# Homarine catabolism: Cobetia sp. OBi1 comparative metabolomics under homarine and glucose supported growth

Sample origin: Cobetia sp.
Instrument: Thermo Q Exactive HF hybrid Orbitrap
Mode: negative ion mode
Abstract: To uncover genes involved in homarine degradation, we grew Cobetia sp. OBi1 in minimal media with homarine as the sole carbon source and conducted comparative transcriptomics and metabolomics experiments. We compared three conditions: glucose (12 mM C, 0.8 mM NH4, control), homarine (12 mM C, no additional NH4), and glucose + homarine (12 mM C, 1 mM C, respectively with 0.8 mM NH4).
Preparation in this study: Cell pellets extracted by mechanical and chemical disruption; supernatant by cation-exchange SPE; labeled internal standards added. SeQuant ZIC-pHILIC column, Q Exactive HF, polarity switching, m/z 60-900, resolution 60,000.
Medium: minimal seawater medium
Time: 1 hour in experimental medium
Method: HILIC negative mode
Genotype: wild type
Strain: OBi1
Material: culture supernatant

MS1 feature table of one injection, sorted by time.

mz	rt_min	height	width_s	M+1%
114.935	8.11	9.3e4	20	-
312.173	8.11	7.6e4	21	-
138.030	8.11	6.5e4	11	-
230.105	8.11	6.5e4	12	-
96.969	8.13	3.5e5	17	-
209.934	8.13	2.9e5	17	-
211.931	8.13	1.4e5	12	-
230.013	8.13	1.3e5	14	-
171.831	8.13	1.3e5	13	-
246.058	8.13	1.1e5	13	-
134.894	8.14	4.4e5	15	-
288.910	8.14	4.4e5	20	-
295.051	8.14	3.0e5	17	-
167.836	8.14	1.5e5	15	-
297.048	8.14	1.4e5	20	-
92.927	8.14	1.2e5	14	-
130.957	8.14	7.7e4	9	-
169.834	8.16	1.9e5	15	-
98.966	8.16	1.5e5	15	-
123.901	8.16	1.1e5	23	-
133.059	8.16	8.0e4	27	-
290.907	8.16	7.2e4	7	-
287.912	8.17	1.6e5	18	-
132.867	8.17	1.2e5	19	-
212.929	8.17	8.5e4	17	-
134.864	8.17	6.8e4	23	-
100.003	8.17	5.8e4	28	-
80.916	8.17	5.8e4	7	-
135.894	8.17	5.4e4	11	-
136.891	8.19	1.2e5	15	-
170.833	8.19	1.0e5	17	-
127.076	8.19	4.9e4	15	-
94.924	8.20	9.1e4	9	-
268.902	8.20	7.7e4	19	-
172.830	8.20	6.8e4	9	-
230.917	8.20	6.4e4	20	-
68.013	8.22	4.2e5	8	-
163.062	8.22	4.1e5	6	-
136.051	8.22	3.4e5	8	-
124.051	8.22	3.1e5	11	-
147.067	8.22	3.1e5	14	-
159.067	8.22	3.0e5	6	-
150.067	8.22	3.0e5	6	-
138.067	8.22	2.6e5	11	-
65.997	8.22	2.4e5	8	-
110.035	8.22	2.4e5	8	-
122.035	8.22	2.3e5	6	-
364.890	8.22	1.9e5	19	-
173.083	8.22	1.9e5	11	-
162.067	8.22	1.8e5	7	-
121.040	8.22	1.7e5	15	-
172.062	8.22	1.5e5	15	-
134.072	8.22	1.3e5	15	-
216.089	8.22	1.2e5	8	-
61.002	8.22	1.1e5	5	-
202.073	8.22	1.0e5	5	-
203.093	8.22	7.9e4	13	-
289.909	8.22	7.4e4	15	-
185.083	8.22	7.2e4	4	-
61.027	8.22	6.9e4	30	-
118.040	8.23	4.2e5	7	-
130.040	8.23	4.1e5	7	-
121.051	8.23	4.0e5	8	-
134.035	8.23	3.1e5	8	-
133.051	8.23	3.0e5	7	-
146.072	8.23	2.1e5	7	-
144.056	8.23	2.0e5	11	-
90.009	8.23	2.0e5	8	-
239.096	8.23	1.1e5	13	-
94.992	8.23	1.0e5	29	-
135.056	8.23	8.2e4	8	-
168.836	8.25	6.7e4	17	-
124.121	8.28	2.2e5	15	-
135.035	8.28	5.8e4	14	-
63.991	8.28	5.4e4	11	-
149.045	8.30	3.7e5	15	-
177.981	8.30	1.2e5	16	-
227.607	8.30	8.7e4	29	-
312.173	8.30	7.2e4	17	-
93.017	8.31	5.4e4	9	-
102.019	8.31	5.2e4	7	-
135.044	8.34	1.3e5	17	-
157.011	8.34	8.1e4	21	-
139.975	8.34	5.1e4	10	-
362.919	8.36	1.7e5	14	-
284.942	8.36	1.6e5	13	-
82.960	8.36	8.4e4	24	-
139.051	8.36	5.2e4	11	-
179.035	8.38	2.7e5	14	-
93.044	8.39	2.0e5	12	-
567.012	8.39	6.4e4	13	-
238.089	8.39	6.3e4	19	-
71.013	8.41	6.6e4	15	-
440.896	8.42	9.9e4	9	-
227.602	8.42	9.3e4	8	-
164.046	8.44	4.9e4	7	-
135.029	8.45	2.4e5	13	-
61.027	8.45	6.7e4	13	-
221.155	8.45	6.1e4	18	-
88.003	8.47	4.2e5	14	-
415.029	8.48	8.1e4	19	-
110.024	8.48	7.1e4	10	-
93.018	8.48	6.8e4	29	-
118.040	8.50	2.6e5	9	-
107.043	8.50	2.4e5	9	-
147.067	8.50	2.2e5	8	-
61.017	8.50	8.7e4	20	-
202.073	8.50	8.1e4	7	-
391.909	8.50	6.0e4	34	-
184.938	8.50	5.6e4	7	-
163.062	8.52	3.2e5	10	-
172.062	8.52	1.4e5	8	-
160.051	8.52	1.1e5	19	-
337.907	8.52	1.0e5	23	-
185.083	8.52	9.0e4	20	-
191.093	8.52	8.4e4	19	-
228.089	8.52	8.4e4	10	-
135.056	8.52	7.6e4	8	-
116.024	8.52	7.4e4	14	-
89.013	8.52	7.3e4	21	-
94.029	8.52	7.0e4	20	-
227.058	8.52	6.2e4	41	-
172.007	8.52	5.2e4	33	-
239.096	8.53	6.6e4	20	-
184.002	8.56	7.8e4	13	-
212.133	8.56	6.2e4	18	-
132.029	8.59	8.6e4	28	-
299.067	8.61	9.8e4	30	-
491.033	8.61	9.0e4	8	-
239.140	8.61	8.3e4	30	-
326.189	8.61	6.0e4	14	-
179.056	8.61	5.0e4	12	-
141.001	8.62	1.9e5	26	-
413.053	8.62	1.3e5	36	-
114.935	8.62	9.0e4	8	-
79.956	8.62	5.2e4	9	-
163.062	8.64	3.6e5	7	-
95.975	8.64	2.1e5	21	-
135.067	8.64	8.5e4	17	-
84.019	8.64	7.6e4	6	-
108.039	8.64	6.8e4	21	-
127.050	8.64	6.8e4	32	-
567.012	8.64	6.7e4	25	-
110.043	8.64	6.2e4	6	-
272.884	8.66	1.4e5	36	-
312.173	8.66	8.1e4	10	-
275.048	8.66	5.7e4	8	-
133.991	8.67	5.5e4	28	-
131.036	8.69	3.6e5	7	-
157.051	8.69	2.9e5	7	-
90.009	8.69	1.4e5	7	-
225.090	8.69	1.3e5	6	-
190.073	8.69	1.0e5	22	-
172.062	8.69	9.9e4	7	-
216.089	8.69	8.6e4	5	-
475.192	8.69	8.1e4	7	-
133.059	8.69	7.5e4	9	-
242.104	8.69	7.1e4	33	-
161.083	8.69	6.0e4	7	-
146.055	8.69	5.9e4	9	-
354.996	8.69	5.7e4	10	-
152.046	8.70	7.9e4	8	-
150.030	8.70	7.0e4	19	-
137.986	8.70	6.2e4	30	-
332.885	8.70	5.8e4	12	-
202.073	8.72	8.9e4	16	-
294.889	8.72	5.9e4	10	-
227.606	8.73	9.1e4	29	-
123.470	8.73	5.0e4	6	-
200.997	8.73	4.9e4	5	-
61.027	8.75	6.7e4	32	-
131.036	8.78	3.0e5	7	-
135.056	8.78	9.7e4	18	-
114.935	8.78	8.9e4	8	-
204.089	8.78	6.6e4	9	-
119.024	8.78	6.3e4	24	-
108.019	8.81	1.6e5	17	-
90.009	8.81	1.0e5	8	-
337.907	8.81	9.2e4	35	-
177.981	8.83	2.8e5	16	-
299.093	8.83	5.9e4	13	-
172.062	8.84	9.3e4	9	-
165.078	8.84	8.8e4	6	-
191.093	8.84	7.6e4	8	-
184.062	8.84	6.2e4	6	-
117.018	8.86	8.3e4	60	-
341.024	8.89	8.8e4	18	-
138.940	8.89	7.8e4	32	-
114.935	8.89	7.7e4	6	-
129.030	8.89	7.1e4	30	-
100.003	8.89	6.2e4	39	-
141.937	8.89	5.8e4	5	-
65.013	8.90	3.9e5	11	-
157.051	8.90	2.1e5	4	-
69.008	8.90	8.3e4	8	-
63.991	8.90	6.5e4	22	-
94.029	8.90	6.5e4	24	-
205.997	8.92	2.5e5	10	-
164.046	8.92	5.7e4	8	-
199.007	8.92	5.6e4	6	-
234.933	8.95	7.9e4	37	-
190.991	8.96	3.7e5	16	-
490.036	8.96	7.5e4	50	-
114.935	8.98	8.7e4	6	-
61.017	9.01	7.3e4	27	-
116.024	9.01	5.0e4	6	-
94.992	9.03	1.1e5	44	-
203.093	9.03	8.5e4	14	-
169.098	9.03	8.0e4	15	-
212.017	9.03	5.6e4	9	-
200.986	9.04	1.7e5	17	-
96.969	9.04	5.8e4	40	-
191.056	9.04	5.6e4	6	-
90.009	9.04	5.4e4	5	-
133.059	9.04	5.3e4	6	-
121.099	9.06	1.3e5	16	-
326.189	9.07	7.6e4	23	-
93.017	9.09	6.8e4	25	-
188.093	9.09	6.5e4	13	-
154.087	9.10	5.3e4	11	-
164.035	9.12	7.0e4	22	-
559.934	9.13	6.0e4	10	-
227.058	9.13	5.4e4	8	-
159.030	9.13	4.9e4	13	-
403.979	9.15	3.8e5	14	-
229.029	9.15	7.2e4	18	-
117.091	9.15	5.8e4	7	-
160.080	9.15	5.2e4	14	-
61.998	9.16	2.2e5	37	-
481.957	9.16	2.0e5	14	-
253.087	9.16	1.6e5	66	-
184.991	9.16	7.9e4	10	-
490.095	9.16	7.1e4	12	-
164.083	9.16	5.6e4	7	-
108.039	9.16	5.3e4	11	-
251.995	9.18	1.1e5	11	-
138.941	9.18	6.9e4	39	-
82.029	9.21	4.2e5	13	-
71.013	9.21	3.8e5	18	-
65.997	9.21	2.7e5	5	-
122.035	9.21	2.5e5	3	-
124.051	9.21	2.2e5	13	-
108.019	9.21	1.6e5	5	-
185.083	9.21	9.5e4	19	-
133.040	9.21	8.7e4	20	-
202.073	9.21	8.1e4	16	-
135.067	9.21	8.0e4	19	-
135.056	9.21	8.0e4	36	-
135.029	9.21	6.6e4	15	-
165.040	9.21	6.5e4	19	-
150.030	9.21	6.3e4	9	-
138.030	9.21	6.2e4	6	-
207.030	9.23	9.0e4	13	-
152.046	9.23	8.4e4	24	-
134.972	9.23	7.8e4	70	-
212.132	9.26	8.1e4	13	-
227.602	9.29	1.0e5	12	-
425.897	9.29	6.6e4	13	-
312.173	9.29	6.5e4	24	-
391.910	9.31	8.7e4	12	-
121.051	9.32	4.2e5	22	-
118.040	9.32	3.9e5	13	-
171.067	9.32	3.9e5	9	-
157.051	9.32	2.9e5	19	-
175.062	9.32	1.8e5	23	-
144.056	9.32	1.7e5	21	-
119.061	9.32	1.2e5	5	-
93.020	9.32	8.4e4	11	-
202.499	9.32	8.0e4	9	-
61.036	9.32	8.0e4	36	-
150.067	9.34	2.5e5	23	-
148.112	9.34	1.0e5	25	-
111.937	9.34	1.0e5	111	-
133.991	9.34	6.1e4	15	-
165.078	9.35	9.1e4	36	-
79.956	9.35	8.6e4	17	-
97.971	9.35	8.6e4	11	-
221.155	9.35	6.7e4	10	-
162.078	9.35	6.1e4	8	-
127.050	9.35	5.6e4	17	-
269.942	9.37	1.9e5	11	-
161.083	9.37	1.2e5	8	-
116.025	9.37	1.1e5	14	-
166.050	9.37	6.7e4	13	-
63.991	9.37	5.1e4	4	-
68.024	9.37	5.0e4	11	-
141.001	9.38	2.1e5	41	-
347.920	9.38	1.9e5	12	-
173.082	9.40	2.6e5	11	-
119.024	9.40	1.0e5	22	-
225.089	9.40	8.9e4	19	-
248.080	9.40	7.5e4	23	-
170.996	9.40	7.0e4	18	-
123.019	9.40	6.9e4	13	-
130.040	9.41	4.0e5	18	-
148.051	9.41	3.3e5	17	-
159.067	9.41	3.3e5	14	-
133.051	9.41	2.5e5	23	-
186.078	9.41	2.5e5	21	-
147.067	9.41	2.4e5	13	-
198.078	9.41	1.9e5	18	-
172.062	9.41	1.7e5	9	-
160.051	9.41	1.5e5	13	-
89.013	9.41	1.5e5	12	-
202.073	9.41	1.2e5	10	-
156.056	9.41	1.2e5	12	-
158.047	9.41	1.2e5	10	-
210.079	9.41	1.2e5	22	-
184.062	9.41	1.1e5	16	-
183.067	9.41	1.1e5	18	-
108.056	9.41	1.1e5	21	-
216.089	9.41	1.0e5	12	-
164.082	9.41	7.9e4	11	-
188.093	9.41	6.1e4	7	-
150.030	9.41	5.3e4	7	-
117.928	9.43	1.1e5	146	-
181.059	9.43	8.9e4	19	-
146.035	9.43	8.9e4	16	-
305.124	9.44	8.5e4	12	-
179.997	9.44	8.1e4	13	-
122.035	9.46	2.1e5	18	-
90.009	9.46	1.6e5	18	-
401.148	9.46	9.5e4	12	-
200.094	9.46	7.3e4	12	-
490.036	9.46	5.6e4	7	-
162.067	9.47	1.7e5	8	-
315.033	9.47	1.5e5	10	-
179.056	9.47	9.9e4	12	-
160.061	9.47	9.5e4	14	-
136.936	9.47	9.2e4	17	-
66.009	9.49	2.7e5	6	-
95.024	9.49	2.0e5	21	-
69.008	9.49	1.2e5	15	-
134.072	9.49	9.0e4	17	-
84.019	9.49	7.4e4	7	-
129.030	9.49	6.6e4	36	-
110.024	9.49	6.5e4	16	-
84.044	9.49	5.7e4	6	-
164.046	9.49	5.7e4	6	-
147.030	9.49	5.4e4	15	-
128.034	9.50	8.8e4	9	-
227.058	9.50	7.2e4	26	-
87.019	9.53	1.4e5	21	-
129.055	9.53	6.3e4	12	-
136.051	9.55	3.7e5	5	-
130.040	9.55	3.1e5	4	-
171.067	9.55	3.0e5	5	-
150.067	9.55	2.9e5	5	-
159.067	9.55	2.5e5	5	-
110.035	9.55	2.2e5	5	-
217.120	9.55	1.7e5	13	-
203.093	9.55	1.0e5	17	-
202.997	9.55	7.7e4	10	-
166.062	9.55	6.8e4	16	-
140.046	9.55	5.6e4	6	-
111.055	9.56	2.1e5	8	-
96.008	9.56	1.0e5	8	-
135.044	9.56	7.3e4	11	-
299.067	9.56	5.5e4	5	-
490.037	9.58	7.0e4	28	-
328.926	9.58	5.9e4	13	-
141.937	9.59	6.0e4	12	-
109.941	9.61	2.3e5	80	-
154.087	9.61	6.5e4	8	-
201.088	9.61	6.2e4	12	-
200.997	9.61	6.2e4	8	-
239.096	9.61	5.5e4	13	-
212.016	9.62	7.5e4	7	-
143.071	9.62	5.5e4	14	-
221.024	9.64	2.8e5	13	-
312.173	9.64	6.0e4	6	-
166.050	9.66	6.0e4	7	-
61.001	9.67	3.4e5	35	-
116.934	9.67	5.2e4	19	-
114.935	9.69	7.9e4	23	-
61.027	9.69	7.9e4	29	-
129.035	9.69	6.8e4	13	-
391.909	9.69	6.4e4	8	-
294.889	9.69	6.3e4	22	-
127.025	9.70	1.0e5	12	-
567.012	9.70	8.1e4	19	-
337.907	9.70	8.0e4	39	-
134.972	9.70	6.6e4	14	-
148.051	9.73	3.3e5	8	-
163.062	9.73	2.8e5	8	-
185.083	9.73	8.6e4	7	-
161.083	9.73	7.1e4	7	-
123.019	9.73	5.5e4	10	-
112.039	9.73	5.4e4	6	-
195.939	9.73	5.3e4	6	-
164.082	9.73	5.0e4	9	-
122.035	9.75	1.9e5	7	-
379.976	9.75	1.7e5	14	-
61.017	9.75	7.7e4	23	-
172.007	9.75	6.4e4	14	-
221.155	9.75	5.1e4	18	-
131.036	9.76	4.1e5	6	-
118.040	9.76	3.4e5	6	-
171.067	9.76	3.0e5	6	-
301.998	9.76	1.9e5	16	-
